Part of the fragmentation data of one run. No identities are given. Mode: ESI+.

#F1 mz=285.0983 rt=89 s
138.128 / 7% | 143.116 / 6% | 146.082 / 8% | 154.124 / 12% | 156.069 / 19% | 159.092 / 37% | 171.090 / 26% | 172.088 / 7% | 185.094 / 14% | 186.102 / 25% | 203.116 / 7% | 208.133 / 8% | 212.080 / 5% | 214.098 / 100% | 215.101 / 14% | 242.092 / 32% | 260.103 / 13% | 285.099 / 67%

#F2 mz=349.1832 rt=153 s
86.096 / 8% | 91.056 / 4% | 121.067 / 8% | 136.076 / 11% | 140.065 / 4% | 160.073 / 4% | 166.126 / 4% | 179.083 / 6% | 179.119 / 4% | 193.095 / 6% | 201.097 / 5% | 207.113 / 12% | 217.104 / 4% | 221.087 / 4% | 233.127 / 5% | 258.115 / 4% | 347.162 / 5% | 349.183 / 100%

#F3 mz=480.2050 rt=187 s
137.097 / 9% | 148.074 / 9% | 149.083 / 64% | 150.090 / 35% | 152.052 / 8% | 179.016 / 21% | 180.047 / 29% | 181.055 / 32% | 191.070 / 10% | 328.098 / 12% | 370.111 / 24% | 388.121 / 100% | 389.124 / 24% | 390.115 / 8% | 406.129 / 50% | 407.135 / 14% | 462.191 / 12% | 480.207 / 13%

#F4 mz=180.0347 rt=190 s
93.045 / 5% | 136.076 / 5% | 137.016 / 51% | 165.011 / 100% | 166.015 / 14% | 180.034 / 18%

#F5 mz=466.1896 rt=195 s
147.066 / 8% | 149.082 / 10% | 150.091 / 43% | 152.052 / 11% | 177.055 / 16% | 180.047 / 25% | 181.055 / 100% | 182.061 / 23% | 195.065 / 72% | 196.069 / 8% | 206.118 / 14% | 212.067 / 8% | 225.021 / 11% | 374.104 / 8% | 392.116 / 74% | 393.119 / 18% | 446.327 / 8% | 448.178 / 10%

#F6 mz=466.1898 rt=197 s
86.095 / 13% | 147.044 / 23% | 150.090 / 41% | 152.050 / 10% | 177.055 / 30% | 180.048 / 23% | 181.055 / 100% | 182.062 / 27% | 195.065 / 65% | 196.068 / 11% | 206.116 / 11% | 212.066 / 14% | 392.117 / 89% | 393.119 / 18% | 394.113 / 12% | 446.327 / 46% | 447.330 / 12% | 466.185 / 9%

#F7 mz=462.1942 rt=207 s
128.069 / 7% | 147.067 / 2% | 149.083 / 15% | 150.089 / 5% | 179.014 / 6% | 180.047 / 10% | 181.054 / 4% | 243.087 / 7% | 271.208 / 3% | 328.097 / 2% | 370.109 / 6% | 378.150 / 4% | 388.121 / 39% | 389.123 / 9% | 444.184 / 3% | 446.326 / 100% | 447.329 / 20% | 448.332 / 3%

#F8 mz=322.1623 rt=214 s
91.055 / 6% | 127.052 / 9% | 129.071 / 7% | 142.035 / 7% | 162.054 / 12% | 173.075 / 12% | 180.100 / 13% | 214.118 / 6% | 229.133 / 11% | 244.139 / 7% | 248.123 / 29% | 257.129 / 21% | 278.132 / 7% | 285.118 / 7% | 286.143 / 10% | 304.116 / 7% | 304.150 / 10% | 322.163 / 100%

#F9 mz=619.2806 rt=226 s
108.044 / 8% | 156.011 / 100% | 157.014 / 6% | 158.007 / 4% | 202.158 / 11% | 229.108 / 6% | 241.099 / 22% | 245.112 / 20% | 331.954 / 6% | 393.972 / 9% | 413.977 / 5% | 415.971 / 7% | 455.987 / 11% | 475.993 / 8% | 477.987 / 20% | 540.007 / 48% | 558.017 / 15% | 619.278 / 41%

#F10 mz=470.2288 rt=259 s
124.076 / 2% | 166.084 / 5% | 180.100 / 10% | 301.154 / 2% | 309.121 / 2% | 317.145 / 2% | 327.133 / 3% | 343.165 / 3% | 344.169 / 2% | 345.144 / 100% | 346.148 / 21% | 347.147 / 3%

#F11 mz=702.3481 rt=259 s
180.101 / 9% | 277.117 / 8% | 303.166 / 11% | 343.169 / 5% | 381.170 / 6% | 437.170 / 40% | 438.175 / 13% | 453.192 / 5% | 454.197 / 98% | 455.200 / 34% | 456.204 / 11% | 505.245 / 10% | 506.245 / 5% | 507.260 / 6% | 578.273 / 31% | 579.276 / 15% | 580.284 / 9% | 702.349 / 100%

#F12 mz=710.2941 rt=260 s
69.034 / 11% | 113.059 / 51% | 156.011 / 31% | 164.108 / 6% | 202.158 / 10% | 219.186 / 6% | 241.100 / 23% | 245.164 / 11% | 263.175 / 17% | 318.066 / 25% | 392.199 / 100% | 393.203 / 27% | 394.203 / 5% | 434.211 / 9% | 554.252 / 77% | 555.252 / 22% | 556.258 / 6% | 707.318 / 8%

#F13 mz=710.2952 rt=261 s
69.033 / 24% | 113.059 / 60% | 156.011 / 36% | 202.158 / 10% | 241.100 / 21% | 245.164 / 11% | 254.102 / 6% | 263.175 / 15% | 318.065 / 38% | 319.067 / 6% | 392.200 / 100% | 393.202 / 25% | 394.199 / 7% | 434.212 / 10% | 518.233 / 6% | 554.252 / 86% | 555.255 / 30% | 556.257 / 9%

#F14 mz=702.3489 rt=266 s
100.076 / 2% | 152.069 / 6% | 339.167 / 3% | 380.160 / 11% | 381.161 / 4% | 410.170 / 5% | 436.185 / 2% | 437.175 / 2% | 452.181 / 46% | 453.187 / 33% | 454.195 / 36% | 455.198 / 10% | 577.264 / 100% | 578.269 / 39% | 579.271 / 9% | 604.261 / 3% | 689.308 / 4% | 702.349 / 48%

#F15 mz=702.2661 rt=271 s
458.205 / 2% | 498.136 / 1% | 516.147 / 1% | 546.224 / 2% | 547.224 / 1% | 572.204 / 2% | 577.265 / 1% | 579.280 / 2% | 612.233 / 5% | 613.238 / 2% | 614.239 / 1% | 654.243 / 1% | 654.743 / 1% | 699.255 / 4% | 699.757 / 3% | 700.261 / 2% | 700.758 / 1% | 702.266 / 100%

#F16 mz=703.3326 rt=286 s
343.165 / 59% | 344.167 / 16% | 381.143 / 12% | 453.165 / 38% | 454.171 / 42% | 455.179 / 42% | 456.184 / 13% | 458.205 / 8% | 467.237 / 8% | 578.248 / 100% | 579.250 / 43% | 580.259 / 9% | 591.316 / 55% | 592.316 / 12% | 593.325 / 7% | 700.248 / 13% | 701.253 / 9% | 703.333 / 46%

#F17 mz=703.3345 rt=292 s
290.104 / 8% | 343.164 / 39% | 344.170 / 9% | 381.145 / 17% | 382.151 / 8% | 437.172 / 8% | 453.165 / 44% | 454.172 / 45% | 455.179 / 69% | 456.185 / 37% | 457.191 / 9% | 578.249 / 100% | 579.253 / 41% | 580.265 / 98% | 581.268 / 44% | 591.315 / 28% | 592.321 / 9% | 703.331 / 40%

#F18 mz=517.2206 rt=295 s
89.059 / 4% | 112.114 / 7% | 124.079 / 4% | 133.084 / 5% | 142.938 / 100% | 163.147 / 4% | 166.084 / 6% | 172.006 / 5% | 259.180 / 19% | 260.185 / 4% | 287.175 / 9% | 397.269 / 4% | 419.251 / 6% | 437.259 / 5% | 499.331 / 4% | 515.289 / 5% | 515.325 / 4% | 517.220 / 19%

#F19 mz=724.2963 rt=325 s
171.095 / 7% | 271.143 / 15% | 273.122 / 4% | 281.131 / 4% | 299.138 / 14% | 333.206 / 13% | 335.220 / 53% | 336.224 / 9% | 337.235 / 18% | 392.157 / 14% | 413.272 / 14% | 436.149 / 21% | 437.151 / 5% | 438.160 / 6% | 569.271 / 8% | 662.292 / 6% | 706.283 / 8% | 724.298 / 100%

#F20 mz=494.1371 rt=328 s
165.090 / 10% | 258.138 / 9% | 300.153 / 6% | 344.046 / 8% | 375.031 / 11% | 390.053 / 100% | 391.056 / 15% | 392.050 / 28% | 393.045 / 7% | 408.064 / 44% | 409.066 / 8% | 410.062 / 19% | 430.120 / 6% | 435.247 / 7% | 476.126 / 47% | 477.128 / 16% | 478.126 / 21% | 494.136 / 35%

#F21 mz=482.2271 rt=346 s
165.091 / 32% | 270.140 / 24% | 299.136 / 58% | 300.140 / 14% | 339.163 / 24% | 343.127 / 15% | 357.173 / 66% | 375.185 / 43% | 385.169 / 27% | 393.193 / 33% | 403.179 / 44% | 408.191 / 19% | 411.206 / 48% | 421.187 / 33% | 439.200 / 18% | 467.205 / 100% | 468.209 / 27% | 482.226 / 97%

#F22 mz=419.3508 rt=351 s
175.147 / 3% | 199.146 / 3% | 201.084 / 3% | 215.180 / 3% | 242.108 / 9% | 243.114 / 3% | 256.122 / 6% | 257.128 / 3% | 270.139 / 100% | 271.142 / 12% | 282.139 / 3% | 284.155 / 19% | 285.157 / 4% | 328.145 / 3% | 342.160 / 8% | 343.167 / 4% | 344.176 / 16% | 383.321 / 3%

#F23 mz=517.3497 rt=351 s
121.102 / 2% | 264.265 / 3% | 393.192 / 3% | 411.203 / 3% | 413.240 / 4% | 431.243 / 21% | 432.255 / 5% | 434.225 / 2% | 449.252 / 20% | 450.268 / 4% | 457.294 / 2% | 467.270 / 6% | 487.373 / 19% | 488.378 / 5% | 503.280 / 3% | 514.325 / 3% | 515.366 / 32% | 517.352 / 100%

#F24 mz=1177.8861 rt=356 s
339.268 / 5% | 357.278 / 100% | 358.282 / 25% | 359.285 / 3% | 375.289 / 18% | 376.292 / 5% | 767.580 / 3% | 785.591 / 14% | 786.595 / 8%

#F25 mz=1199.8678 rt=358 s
413.266 / 5% | 415.281 / 100% | 416.285 / 26% | 417.287 / 4% | 433.292 / 7% | 807.573 / 15% | 808.577 / 8% | 809.578 / 2%

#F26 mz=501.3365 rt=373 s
214.129 / 4% | 329.222 / 5% | 337.277 / 7% | 405.291 / 4% | 433.280 / 7% | 434.279 / 4% | 451.284 / 7% | 465.315 / 7% | 466.319 / 5% | 483.322 / 53% | 484.326 / 24% | 485.327 / 6% | 498.356 / 4% | 499.337 / 8% | 499.377 / 18% | 501.333 / 100%

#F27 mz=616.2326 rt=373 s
299.135 / 22% | 393.971 / 17% | 413.142 / 14% | 455.989 / 21% | 464.229 / 10% | 464.671 / 13% | 473.175 / 10% | 475.997 / 19% | 477.989 / 22% | 486.167 / 21% | 492.105 / 11% | 529.693 / 11% | 530.193 / 10% | 540.006 / 65% | 551.202 / 23% | 552.201 / 11% | 558.027 / 16% | 616.234 / 100%

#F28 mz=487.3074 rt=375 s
135.115 / 5% | 145.099 / 6% | 159.117 / 8% | 161.134 / 5% | 205.084 / 8% | 213.160 / 5% | 225.167 / 9% | 261.184 / 10% | 303.232 / 9% | 355.263 / 6% | 419.179 / 6% | 420.181 / 5% | 425.318 / 15% | 451.278 / 12% | 467.326 / 49% | 468.335 / 14% | 469.293 / 16% | 485.336 / 100%

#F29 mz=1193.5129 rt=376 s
69.033 / 15% | 113.059 / 85% | 392.200 / 89% | 393.202 / 23% | 418.215 / 40% | 419.221 / 9% | 436.190 / 9% | 464.221 / 100% | 465.225 / 22% | 490.237 / 77% | 491.240 / 19% | 492.235 / 7% | 508.212 / 14% | 534.227 / 12% | 620.261 / 19% | 621.264 / 8% | 1037.473 / 11% | 1038.484 / 8%

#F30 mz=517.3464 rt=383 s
145.099 / 6% | 515.341 / 15% | 517.350 / 100%

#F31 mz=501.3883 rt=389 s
337.275 / 9% | 415.317 / 8% | 469.368 / 9% | 481.355 / 8% | 498.361 / 5% | 499.374 / 50% | 501.389 / 100%

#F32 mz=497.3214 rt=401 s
147.116 / 3% | 456.319 / 3% | 495.317 / 5% | 497.325 / 100%

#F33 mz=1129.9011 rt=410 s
149.132 / 3% | 163.147 / 2% | 169.122 / 2% | 177.163 / 2% | 195.138 / 3% | 209.153 / 2% | 223.168 / 2% | 245.226 / 2% | 249.184 / 3% | 263.200 / 2% | 323.273 / 5% | 341.283 / 13% | 342.286 / 4% | 359.294 / 100% | 360.297 / 25% | 361.299 / 3%

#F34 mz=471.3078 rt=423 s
321.205 / 11% | 339.220 / 18% | 345.239 / 13% | 397.272 / 100% | 398.271 / 28% | 469.325 / 4% | 471.305 / 98%

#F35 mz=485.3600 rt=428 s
133.102 / 5% | 321.272 / 7% | 395.254 / 100% | 396.257 / 40% | 397.257 / 6% | 483.307 / 65% | 485.356 / 66%

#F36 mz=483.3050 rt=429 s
128.948 / 18% | 165.089 / 39% | 321.278 / 39% | 395.257 / 100% | 396.258 / 32% | 480.351 / 89% | 481.355 / 67% | 483.307 / 95%

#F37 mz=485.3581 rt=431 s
187.070 / 2% | 321.276 / 14% | 322.282 / 2% | 343.224 / 4% | 344.224 / 2% | 395.258 / 3% | 483.306 / 3% | 483.380 / 3% | 485.357 / 100%

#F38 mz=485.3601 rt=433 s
187.072 / 3% | 243.172 / 2% | 321.274 / 7% | 322.282 / 4% | 482.788 / 3% | 483.293 / 3% | 483.347 / 4% | 483.384 / 7% | 485.359 / 100%

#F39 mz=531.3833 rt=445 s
529.352 / 4% | 531.385 / 100%

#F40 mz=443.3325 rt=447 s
165.090 / 17% | 166.092 / 5% | 344.046 / 14% | 443.333 / 100%

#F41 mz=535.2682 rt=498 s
80.948 / 5% | 267.000 / 8% | 282.280 / 12% | 285.007 / 8% | 355.070 / 8% | 436.259 / 5% | 447.216 / 7% | 448.220 / 6% | 507.274 / 15% | 508.277 / 7% | 535.267 / 100%

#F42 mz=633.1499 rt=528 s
223.065 / 2% | 225.056 / 2% | 266.996 / 2% | 287.013 / 2% | 329.241 / 2% | 333.121 / 4% | 355.070 / 4% | 356.065 / 3% | 357.069 / 5% | 358.070 / 2% | 359.036 / 2% | 373.098 / 2% | 633.150 / 100%

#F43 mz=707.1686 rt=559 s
223.066 / 4% | 355.067 / 5% | 707.167 / 100%

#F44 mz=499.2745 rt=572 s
184.889 / 16% | 499.272 / 100%

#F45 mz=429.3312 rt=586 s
167.071 / 4% | 427.304 / 12% | 429.330 / 100%

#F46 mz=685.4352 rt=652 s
685.436 / 100%

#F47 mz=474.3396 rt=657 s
80.946 / 8% | 90.976 / 10% | 132.989 / 6% | 208.041 / 11% | 471.323 / 9% | 472.331 / 6% | 474.339 / 100%

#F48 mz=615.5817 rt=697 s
226.949 / 2% | 615.579 / 100%

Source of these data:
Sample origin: Homo sapiens
MS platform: maXis
Preparation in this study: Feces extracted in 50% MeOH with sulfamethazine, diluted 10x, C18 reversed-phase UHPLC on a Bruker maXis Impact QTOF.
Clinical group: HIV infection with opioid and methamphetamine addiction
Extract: 50% methanol
Material: feces
Treatment: no buffer
Method: C18 RP-UHPLC, Bruker maXis Impact
Project: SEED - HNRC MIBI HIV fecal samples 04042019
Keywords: CMI, SEED, HIV, fecal, Human
MassIVE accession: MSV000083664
